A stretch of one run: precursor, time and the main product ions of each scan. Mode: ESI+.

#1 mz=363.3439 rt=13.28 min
# ABUNDANT, above 20% of base peak
217.1964 235.2071 267.2336 299.2599
# LESS ABUNDANT, 5-20%
171.1026 189.1133 201.1498 203.1291 218.1998 236.2105 268.2369 300.2633 331.2136 331.2323 361.2005
# LOW ABUNDANCE, below 5%
299.2057

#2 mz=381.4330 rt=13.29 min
# ABUNDANT, above 20% of base peak
236.2105 299.2598 363.2585 379.2477
# LESS ABUNDANT, 5-20%
217.1964 267.2336 319.1924 331.1924 333.2081 333.2444 335.1874 347.2204 349.2031 351.2190 361.2009 363.2170 371.2452 379.2113
# LOW ABUNDANCE, below 5%
287.1659 331.2136 365.2345

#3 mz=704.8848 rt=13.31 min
# ABUNDANT, above 20% of base peak
217.1964 528.5016 529.5051
# LESS ABUNDANT, 5-20%
176.1683 299.2600 510.4906 530.5083 686.5237
# LOW ABUNDANCE, below 5%
687.5267

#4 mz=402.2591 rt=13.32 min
# ABUNDANT, above 20% of base peak
179.0925 187.1340 203.1290 303.1973 305.2130 319.1924 321.2079 323.1871 323.2236 333.2444 335.2237 337.2029 337.2391 351.2187 351.2551 353.1980 353.2343 355.2135 355.2499 367.2500 371.2452 387.2188

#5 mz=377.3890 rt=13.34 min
# ABUNDANT, above 20% of base peak
245.2279 263.2385 264.2419 281.2492 295.1921 308.2320 345.2480 375.2164
# LESS ABUNDANT, 5-20%
175.1492 179.1441 187.1340 245.1551 246.2312 263.1657 277.1815 295.2649 299.2599 326.2426 329.1766 331.1690 343.1926 375.1799

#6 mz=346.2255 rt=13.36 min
# ABUNDANT, above 20% of base peak
265.1815 283.1921 297.2079
# LESS ABUNDANT, 5-20%
266.1848 284.1955 298.2112 337.2395
# LOW ABUNDANCE, below 5%
263.2022 295.2286

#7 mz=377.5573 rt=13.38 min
# ABUNDANT, above 20% of base peak
245.2279 263.2385 265.1814 277.1815 295.1922 349.2370 363.2585 375.2164
# LESS ABUNDANT, 5-20%
185.1184 201.1497 245.1551 263.1658 277.2178 281.2491 291.2311 299.2599 317.1532 331.1691 345.2482 346.2399 363.1955 373.2007

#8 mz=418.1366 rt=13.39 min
# ABUNDANT, above 20% of base peak
263.2386 317.2130 319.1923 320.1957 335.2237 336.2271 337.2030 349.2395 350.2429 351.2187 363.2587 367.2501 369.2293 370.2326 377.2321 379.2478
# LESS ABUNDANT, 5-20%
338.2064 367.2136 371.1873 381.2618 381.2676 416.2151

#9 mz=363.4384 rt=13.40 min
# ABUNDANT, above 20% of base peak
217.1964 235.2071 267.2335 299.2599 300.2632 313.2029 331.2321 361.2005
# LESS ABUNDANT, 5-20%
169.1233 201.1498 218.1998 236.2104 251.2020 253.1814 266.2211 299.2056 303.1376 315.1974 317.1533 331.1923 347.2238 361.2368

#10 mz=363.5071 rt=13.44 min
# ABUNDANT, above 20% of base peak
217.1964 235.2071 267.2336 299.2600 300.2634 331.2323
# LESS ABUNDANT, 5-20%
218.1998 236.2105 251.2022 268.2369 299.2058 332.2356
# LOW ABUNDANCE, below 5%
312.2270

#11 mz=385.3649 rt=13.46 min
# ABUNDANT, above 20% of base peak
217.1964 321.2419 363.2586 365.2320
# LESS ABUNDANT, 5-20%
235.2071 236.2105 251.2021 267.2335 322.2453

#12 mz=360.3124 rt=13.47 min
# ABUNDANT, above 20% of base peak
217.1964 235.2071 265.2178 267.2335 279.1972 299.2599 311.2235
# LESS ABUNDANT, 5-20%
203.1290 215.1808 233.1914 261.1865 266.2212 280.2006 293.2129 299.2057 312.2269 331.2322 343.2500
# LOW ABUNDANCE, below 5%
251.2021

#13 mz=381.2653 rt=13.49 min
# ABUNDANT, above 20% of base peak
265.2178 279.1972 381.2634
# LESS ABUNDANT, 5-20%
233.1914 280.2006 299.2598 312.2269 363.2586 379.2477
# LOW ABUNDANCE, below 5%
203.1290 215.1807 217.1964 251.2021 267.2334 268.2368 293.2128 297.2078 331.2321 359.2213 361.2007 361.2370 379.2113

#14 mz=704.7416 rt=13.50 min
# ABUNDANT, above 20% of base peak
528.5016 529.5051 702.5036
# LESS ABUNDANT, 5-20%
176.1683 233.1914 279.1972 299.2599 331.2322 381.2633 382.2667 421.2350 510.4908 530.5083 686.5237
# LOW ABUNDANCE, below 5%
312.2269 361.2007

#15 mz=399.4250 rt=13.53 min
# ABUNDANT, above 20% of base peak
199.0742 299.1636
# LESS ABUNDANT, 5-20%
200.0776 300.1670 365.2321
# LOW ABUNDANCE, below 5%
381.2635

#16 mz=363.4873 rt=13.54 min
# ABUNDANT, above 20% of base peak
199.0742 217.1964 235.2071 267.2336 299.2599
# LESS ABUNDANT, 5-20%
218.1998 236.2105 268.2368 300.2633 331.2322
# LOW ABUNDANCE, below 5%
299.2057

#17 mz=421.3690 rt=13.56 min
# ABUNDANT, above 20% of base peak
199.0742 267.2335 299.2058 300.2633 366.2353 399.2531 419.2428
# LESS ABUNDANT, 5-20%
185.0820 217.1963 235.2071 237.2139 251.2022 300.2091 331.1923 363.2162 363.2585 365.2320 373.2032 375.2185 389.2345 419.2065 419.2792

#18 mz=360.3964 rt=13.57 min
# ABUNDANT, above 20% of base peak
217.1964 235.2071 265.2178 267.2335 299.2599 311.2236
# LESS ABUNDANT, 5-20%
233.1915 266.2212 279.1972 297.2078 312.2269 331.2322
# LOW ABUNDANCE, below 5%
293.2129 299.2057

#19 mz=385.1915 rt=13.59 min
# ABUNDANT, above 20% of base peak
235.2071 311.2236 321.2419
# LESS ABUNDANT, 5-20%
233.1915 291.2338 321.2080 322.2453 331.2322 349.2370 361.2370 363.2586 383.2063
# LOW ABUNDANCE, below 5%
217.1965 265.2180 312.2270

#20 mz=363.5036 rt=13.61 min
# ABUNDANT, above 20% of base peak
217.1964 235.2071 267.2335 299.2599 351.2189 360.2768 361.2371
# LESS ABUNDANT, 5-20%
218.1998 236.2104 266.2212 268.2369 300.2633 313.2029 331.2323 353.2345 356.2818 359.2214 361.2802
# LOW ABUNDANCE, below 5%
180.1386 193.1963 312.2269 361.2003

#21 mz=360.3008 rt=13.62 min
# ABUNDANT, above 20% of base peak
203.1290 217.1964 235.2071 265.2178 267.2335 279.1972 297.2078 311.2235
# LESS ABUNDANT, 5-20%
185.1183 189.1133 218.1998 233.1914 236.2104 266.2212 277.1815 277.2179 291.2336 293.2129 299.2599 309.2442 312.2269 331.2323

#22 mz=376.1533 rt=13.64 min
# ABUNDANT, above 20% of base peak
189.1133 203.1290 275.2022 293.2129 307.2286 308.2320 325.2393 345.2292
# LESS ABUNDANT, 5-20%
171.1026 185.1183 217.1447 247.2071 279.2336 294.2163 295.1921 309.2444 325.2028 326.2426 327.2186 359.2450 363.2164 366.2355

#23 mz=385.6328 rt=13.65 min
# ABUNDANT, above 20% of base peak
203.1290 349.2370 350.2403
# LESS ABUNDANT, 5-20%
159.1178 235.1319 267.2335 275.2022 279.2336 289.1815 291.2336 305.2130 307.1922 307.2285 319.2288 321.2079 335.2238 337.2029 337.2391 339.2186 339.2550 353.2343 383.2427

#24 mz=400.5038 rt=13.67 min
# ABUNDANT, above 20% of base peak
199.0742 271.1556 275.2022 289.1815 299.1635 303.1973 305.2126 319.1924 319.2285 321.2079 333.2446 335.2237 342.2447 349.2029 349.2396 351.2186 351.2549 353.2344 370.2512 371.2449 383.2452 383.2815

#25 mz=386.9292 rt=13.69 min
# ABUNDANT, above 20% of base peak
305.2130 330.2660 335.2213 339.2551 349.2371 350.2404 385.2139
# LESS ABUNDANT, 5-20%
159.1178 173.1336 259.2073 291.2337 307.2287 309.2444 321.2446 345.2084 347.2183 355.2324 363.2165 369.2296 372.2768 374.2924 385.2013

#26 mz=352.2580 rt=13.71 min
# ABUNDANT, above 20% of base peak
195.1239 335.2812 336.2845
# LESS ABUNDANT, 5-20%
177.1132 185.1911 229.2176 289.1815 319.1924 321.2080 350.2401 352.2559
# LOW ABUNDANCE, below 5%
196.1272 287.1659

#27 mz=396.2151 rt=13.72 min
# ABUNDANT, above 20% of base peak
239.1504 379.3077 380.3110
# LESS ABUNDANT, 5-20%
177.1132 185.1911 199.0742 229.2175 273.2440 289.1816 309.2079 345.2079 347.2238 353.2685 394.2303 394.2666
# LOW ABUNDANCE, below 5%
231.1757 271.1711 291.1972 349.2033 349.2396 363.2189 363.2549

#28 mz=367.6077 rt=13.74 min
# ABUNDANT, above 20% of base peak
365.2319
# LESS ABUNDANT, 5-20%
289.1815 336.2190
# LOW ABUNDANCE, below 5%
308.2238 321.2079

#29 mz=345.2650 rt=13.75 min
# ABUNDANT, above 20% of base peak
249.1864 277.2179 279.1972 281.2128 295.2285 297.2078
# LESS ABUNDANT, 5-20%
151.1127 165.1284 250.1898 261.1865 265.1814 278.2213 280.2005 282.2162 296.2319 298.2112 309.2442
# LOW ABUNDANCE, below 5%
203.1290 231.1757 251.2021

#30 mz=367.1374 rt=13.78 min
# ABUNDANT, above 20% of base peak
327.2551 343.2501 357.2662 365.2320
# LESS ABUNDANT, 5-20%
305.2131 313.2396 321.2081 339.2551 341.2344 344.2816 345.2658 349.2397 351.2161 353.2687 362.2924 365.2684
# LOW ABUNDANCE, below 5%
177.1285 184.1258 309.2444 317.2131 319.2288 345.2083

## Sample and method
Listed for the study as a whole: Synechococcus, environmental samples
Instrument: solariX
Study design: Interlaboratory study of marine dissolved organic matter and algae extracts analysed by LC-MS. Samples A (with 5, 15 and 45 M additions or dilutions) and M are run in triplicate alongside a blank and a QC.
Preparation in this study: Solid-phase extraction of DOM (PPL), LC-MS/MS in positive mode on a solariX instrument.
Sample: method: positive mode MS2, solariX; material: marine dissolved organic matter extract
Dataset: DOM Interlab-LCMS 2021- Lab 023
Accession: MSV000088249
